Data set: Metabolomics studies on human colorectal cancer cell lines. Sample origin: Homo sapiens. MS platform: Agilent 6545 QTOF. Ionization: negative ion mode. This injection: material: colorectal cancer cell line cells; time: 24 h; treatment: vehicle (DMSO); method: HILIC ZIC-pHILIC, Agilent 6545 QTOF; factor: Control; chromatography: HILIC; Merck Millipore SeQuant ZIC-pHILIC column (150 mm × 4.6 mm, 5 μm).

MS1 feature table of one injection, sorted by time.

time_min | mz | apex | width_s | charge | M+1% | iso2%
28.80 | 137.940 | 1.0e4 | 21 | - | - | -
28.80 | 100.934 | 9.7e3 | 5 | - | - | -
28.80 | 115.934 | 8.7e3 | 5 | - | - | -
28.80 | 302.928 | 7.4e3 | 14 | - | - | -
28.80 | 178.910 | 7.2e3 | 5 | - | - | -
28.80 | 132.923 | 7.1e3 | 5 | - | - | -
28.80 | 100.946 | 5.0e3 | 6 | - | - | -
28.80 | 132.938 | 3.6e3 | 3 | - | - | -
28.80 | 288.877 | 3.6e3 | 3 | - | - | -
28.80 | 248.079 | 3.6e3 | 7 | - | - | -
28.80 | 199.954 | 3.5e3 | 12 | - | - | -
28.80 | 301.931 | 3.5e3 | 25 | - | - | -
28.80 | 178.927 | 3.0e3 | 6 | - | - | -
28.80 | 200.952 | 2.4e3 | 11 | - | - | -
28.81 | 1047.903 | 1.0e4 | 9 | 1 | 23 | -
28.81 | 241.964 | 5.1e3 | 14 | - | - | -
28.81 | 412.091 | 3.2e3 | 16 | - | - | -
28.81 | 541.473 | 3.0e3 | 18 | - | - | -
28.81 | 391.092 | 2.1e3 | 4 | - | - | -
28.82 | 242.979 | 5.3e3 | 24 | - | - | -
28.82 | 128.035 | 2.1e3 | 7 | - | - | -
28.84 | 120.044 | 5.3e3 | 7 | - | - | -
28.87 | 560.898 | 2.4e3 | 6 | - | - | -
28.89 | 265.148 | 3.2e3 | 5 | - | - | -
28.89 | 500.862 | 2.5e3 | 5 | - | - | -
28.91 | 231.002 | 3.2e3 | 7 | - | - | -
28.91 | 326.051 | 2.1e3 | 9 | - | - | -
28.92 | 391.090 | 2.6e3 | 3 | - | - | -
28.92 | 257.942 | 2.4e3 | 15 | - | - | -
28.93 | 476.862 | 2.4e3 | 4 | - | - | -
28.93 | 255.251 | 2.3e3 | 3 | - | - | -
28.93 | 451.100 | 2.1e3 | 14 | - | - | -
28.95 | 326.030 | 3.6e3 | 9 | - | - | -
28.95 | 298.154 | 2.1e3 | 3 | - | - | -
28.96 | 250.994 | 2.5e3 | 9 | - | - | -
28.96 | 499.953 | 2.3e3 | 9 | - | - | -
28.96 | 166.070 | 2.2e3 | 22 | - | - | -
28.97 | 137.955 | 6.5e3 | 13 | - | - | -
28.97 | 90.021 | 5.5e3 | 107 | - | - | -
28.97 | 527.066 | 5.3e3 | 9 | - | - | -
